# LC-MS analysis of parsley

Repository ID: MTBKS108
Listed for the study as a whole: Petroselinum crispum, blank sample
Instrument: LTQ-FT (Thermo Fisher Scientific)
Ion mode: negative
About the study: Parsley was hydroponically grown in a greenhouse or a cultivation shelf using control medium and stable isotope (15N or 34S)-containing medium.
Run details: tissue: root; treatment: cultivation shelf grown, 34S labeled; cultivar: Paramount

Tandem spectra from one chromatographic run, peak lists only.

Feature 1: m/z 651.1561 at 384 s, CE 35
363.0137 15
503.7022 10
505.0661 48
561.7413 18
594.6137 9
604.9914 100
607.4728 52
626.0747 14
628.0582 96
629.0568 8

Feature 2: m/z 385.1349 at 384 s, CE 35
317.0030 3
339.2268 100
341.2198 2
342.1995 3
361.8053 2
366.9846 7

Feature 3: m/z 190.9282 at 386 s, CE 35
70.9026 4
101.1080 4
108.1452 2
110.8965 100
130.9540 6
133.0907 5
145.0799 9
162.8378 29
164.0535 7
173.0831 37

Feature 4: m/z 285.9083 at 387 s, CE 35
240.0010 100
241.9491 5

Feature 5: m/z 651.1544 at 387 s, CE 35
431.0846 63
468.8817 31
504.9083 52
558.8117 63
560.6946 81
571.4656 58
594.2610 32
604.1338 34
604.8601 97
607.2612 100
608.4886 51
622.8455 28
628.5828 82
635.7395 28

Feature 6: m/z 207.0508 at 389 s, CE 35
160.9777 100
162.8717 23

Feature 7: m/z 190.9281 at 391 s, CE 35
146.9414 100

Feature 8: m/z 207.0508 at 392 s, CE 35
161.0636 100
163.0128 26

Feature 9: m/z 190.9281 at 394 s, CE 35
146.9289 100

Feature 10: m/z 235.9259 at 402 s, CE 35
145.8886 100
147.9198 2
191.7561 17

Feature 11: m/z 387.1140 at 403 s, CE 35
241.9449 3
341.0872 100
368.9767 6

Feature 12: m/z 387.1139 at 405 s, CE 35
341.1773 100

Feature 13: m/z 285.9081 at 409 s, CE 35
239.9408 100
241.8889 11
249.8951 2
268.0435 2
277.1057 5

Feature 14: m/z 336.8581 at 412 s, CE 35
146.8283 18
179.0291 2
190.9274 100
206.1283 2
207.1120 5
246.8706 2
262.9378 13
290.8772 18
292.8453 86
301.0871 3
306.9849 6
308.9631 3

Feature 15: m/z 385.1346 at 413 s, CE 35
339.1004 100

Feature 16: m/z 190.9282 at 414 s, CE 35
146.9219 100

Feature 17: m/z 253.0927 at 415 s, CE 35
162.9294 5
207.0209 100
209.1103 6
235.1232 4

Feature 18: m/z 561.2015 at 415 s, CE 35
304.2224 15
414.9941 100
444.8435 23
470.9229 43
471.9539 17
499.8378 42
504.9568 5
514.7076 38
515.7979 34
516.9023 20
542.8765 13
545.8604 11

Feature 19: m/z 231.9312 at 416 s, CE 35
157.9414 2
185.9694 6
187.9561 100

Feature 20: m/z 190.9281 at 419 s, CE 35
110.9508 2
146.9272 100

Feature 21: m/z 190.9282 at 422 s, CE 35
146.9213 100

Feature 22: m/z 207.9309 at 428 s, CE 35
145.9127 100
160.8463 11
162.0247 38
180.0661 5
188.9830 2

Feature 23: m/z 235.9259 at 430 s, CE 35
145.8400 100
191.8100 14

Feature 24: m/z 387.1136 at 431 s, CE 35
341.0705 100
343.2054 2
369.0001 3

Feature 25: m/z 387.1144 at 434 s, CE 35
312.9303 2
341.1248 100
368.9666 4

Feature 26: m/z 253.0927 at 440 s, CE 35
207.0440 100

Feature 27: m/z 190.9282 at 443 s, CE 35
146.8131 100

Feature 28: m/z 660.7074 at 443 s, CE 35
218.9421 15
353.0014 100
425.1475 4
570.5861 25
586.5864 2
599.1544 2
616.5005 5
628.1473 10
637.8637 16

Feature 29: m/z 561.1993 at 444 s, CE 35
414.8589 57
470.8970 71
471.6702 13
473.1433 21
473.9426 16
486.7498 18
487.7930 19
498.7056 33
514.8074 18
516.8416 59
537.8843 63
543.2479 100

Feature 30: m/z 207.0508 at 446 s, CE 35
161.0372 100
162.9660 21

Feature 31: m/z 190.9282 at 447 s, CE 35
110.9966 3
146.8359 100

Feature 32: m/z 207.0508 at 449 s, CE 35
161.0007 100
162.8915 19

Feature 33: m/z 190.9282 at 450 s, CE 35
110.8714 3
146.9074 100

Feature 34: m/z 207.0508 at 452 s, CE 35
160.9790 100
162.9833 20

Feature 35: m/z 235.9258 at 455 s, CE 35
145.8538 100
190.1881 2

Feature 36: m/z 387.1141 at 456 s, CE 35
341.0761 100
368.7666 4

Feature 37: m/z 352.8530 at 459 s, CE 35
190.9343 4
218.9064 4
262.8074 100
264.9746 12
307.0075 5
308.9004 15

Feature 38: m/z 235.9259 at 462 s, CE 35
145.8145 100
191.0711 3

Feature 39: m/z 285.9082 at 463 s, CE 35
197.8744 2
240.0028 100
241.9035 8

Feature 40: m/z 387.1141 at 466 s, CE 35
339.3520 2
341.0331 100
368.8287 3

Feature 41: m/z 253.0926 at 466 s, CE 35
206.9537 100
209.0071 4

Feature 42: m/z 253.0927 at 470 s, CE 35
179.2000 5
207.0320 100

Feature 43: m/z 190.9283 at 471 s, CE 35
110.9268 2
146.8406 100

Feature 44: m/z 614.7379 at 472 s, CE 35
305.8525 35
327.3618 23
353.2449 18
525.8274 26
529.6037 21
538.3853 25
558.9849 23
566.1254 39
567.9012 95
573.7423 23
593.3719 100
597.2829 35
600.0636 11
605.3107 47

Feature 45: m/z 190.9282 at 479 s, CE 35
146.8351 100

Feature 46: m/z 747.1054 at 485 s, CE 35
600.6218 85
615.3829 83
654.8049 48
656.8395 100
662.8242 47
673.7005 42
683.7811 60
700.7958 71
710.5565 33

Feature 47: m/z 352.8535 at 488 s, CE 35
190.9867 7
218.8070 3
262.9086 100
264.9378 10
290.9435 3
306.9697 12
308.8014 19

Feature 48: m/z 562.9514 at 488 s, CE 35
195.0924 7
269.1412 100
311.3777 5
430.7927 9
473.0478 13
475.0078 4
501.5420 4
534.8556 8
545.9611 2

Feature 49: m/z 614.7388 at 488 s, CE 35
306.1445 25
524.8696 86
526.7437 93
540.8577 39
547.1044 30
568.0314 30
568.9462 57
571.0044 70
582.1907 55
596.5873 18
597.4321 100

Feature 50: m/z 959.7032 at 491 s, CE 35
945.4495 100

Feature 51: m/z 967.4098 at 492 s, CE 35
879.6722 34
932.9930 100

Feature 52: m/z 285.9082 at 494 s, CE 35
239.9223 100
241.9947 8

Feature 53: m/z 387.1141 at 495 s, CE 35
341.0866 100
343.0510 3
368.9216 9

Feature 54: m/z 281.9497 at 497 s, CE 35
235.2716 6
236.0110 100
237.8813 3

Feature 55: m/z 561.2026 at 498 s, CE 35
289.0622 11
442.9812 13
472.8934 67
504.2996 65
515.2557 36
516.6243 14
517.9614 60
525.1403 33
529.5331 28
537.7877 40
538.4025 100
543.8179 10

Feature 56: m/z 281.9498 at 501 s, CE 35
218.9582 3
235.9141 100
237.9343 5

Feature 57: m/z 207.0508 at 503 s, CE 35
160.9670 100
162.9373 20

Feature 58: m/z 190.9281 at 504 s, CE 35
110.9551 2
146.9192 100

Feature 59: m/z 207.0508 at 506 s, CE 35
160.9714 100
162.8684 19

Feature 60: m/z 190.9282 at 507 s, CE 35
146.8950 100
